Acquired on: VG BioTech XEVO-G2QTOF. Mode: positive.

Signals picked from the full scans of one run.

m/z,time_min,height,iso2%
139.110,4.28,1.3e2,-
484.210,4.28,1.1e2,-
501.205,4.30,3.2e2,-
1174.405,4.30,3.0e2,-
739.123,4.30,2.3e2,-
493.195,4.30,2.2e2,-
567.175,4.30,1.3e2,-
128.947,4.31,1.5e2,-
130.969,4.32,1.8e2,-
255.159,4.32,1.8e2,-
512.210,4.32,1.2e2,-
655.167,4.33,1.8e2,-
483.196,4.33,3.3e2,-
416.256,4.33,2.6e2,-
148.061,4.33,1.1e2,-
287.052,4.34,3.2e2,-
650.217,4.34,1.6e2,-
565.160,4.35,1.9e2,-
153.128,4.35,1.3e2,-
102.033,4.35,1.2e2,-
484.191,4.35,1.1e2,-
149.132,4.36,2.2e2,-
186.950,4.36,1.4e2,-
112.018,4.37,2.4e2,-
563.195,4.37,2.3e2,-
186.959,4.37,1.7e2,-
424.121,4.37,1.4e2,-
288.056,4.37,1.2e2,-
182.986,4.39,2.0e2,-
595.169,4.39,2.0e2,-
182.982,4.40,1.8e2,-
607.269,4.40,1.9e2,-
147.932,4.40,1.1e2,-
224.167,4.40,1.1e2,-
606.255,4.41,3.2e2,-
181.126,4.41,1.5e2,-
130.965,4.41,4.0e2,-
169.979,4.41,2.6e2,-
303.052,4.41,1.4e2,-
186.956,4.42,3.1e2,-
930.907,4.42,2.7e2,-
141.958,4.42,1.2e2,-
745.136,4.43,3.6e2,-
110.022,4.43,2.8e2,-
744.724,4.43,2.1e2,-
163.035,4.43,1.8e2,-
745.732,4.43,1.6e2,-
837.311,4.43,1.2e2,-
199.992,4.43,1.2e2,-
416.267,4.44,3.9e2,-
930.668,4.44,3.3e2,-
610.167,4.44,2.9e2,-
745.547,4.44,2.0e2,-
817.291,4.44,1.4e2,-
151.113,4.44,1.3e2,-
744.537,4.45,2.4e2,-
745.154,4.46,3.4e2,-
930.931,4.46,2.7e2,-
605.272,4.47,2.6e2,-
745.323,4.47,1.9e2,-
583.221,4.47,1.6e2,-
188.961,4.47,1.5e2,-
605.249,4.47,1.4e2,-
837.298,4.47,2.8e2,-
233.120,4.47,2.4e2,-
621.118,4.47,1.5e2,-
565.214,4.47,1.5e2,-
130.053,4.47,1.3e2,-
627.161,4.47,1.3e2,-
158.003,4.47,1.3e2,-
294.634,4.48,3.9e2,-
110.019,4.48,3.9e2,-
588.256,4.48,2.8e2,-
744.744,4.48,1.7e2,-
607.280,4.48,1.5e2,-
195.141,4.48,1.3e2,-
822.320,4.48,1.1e2,-
589.274,4.49,2.5e2,-
184.984,4.49,1.9e2,-
251.143,4.49,1.1e2,-
147.930,4.50,1.6e2,-
424.116,4.50,1.2e2,-
410.164,4.53,3.0e2,-
182.984,4.53,2.2e2,-
211.170,4.53,2.1e2,-
154.988,4.53,1.8e2,-
186.982,4.53,1.2e2,-
450.114,4.55,2.1e2,-
171.150,4.55,1.2e2,-
135.116,4.55,1.2e2,-
158.000,4.56,2.4e2,-
757.200,4.56,2.1e2,-
678.246,4.56,1.9e2,-
308.094,4.56,1.3e2,-
171.993,4.58,1.7e2,-
535.092,4.58,1.1e2,-
355.098,4.58,1.1e2,-
535.110,4.58,3.4e2,-
301.074,4.58,1.9e2,-
678.238,4.58,1.5e2,-
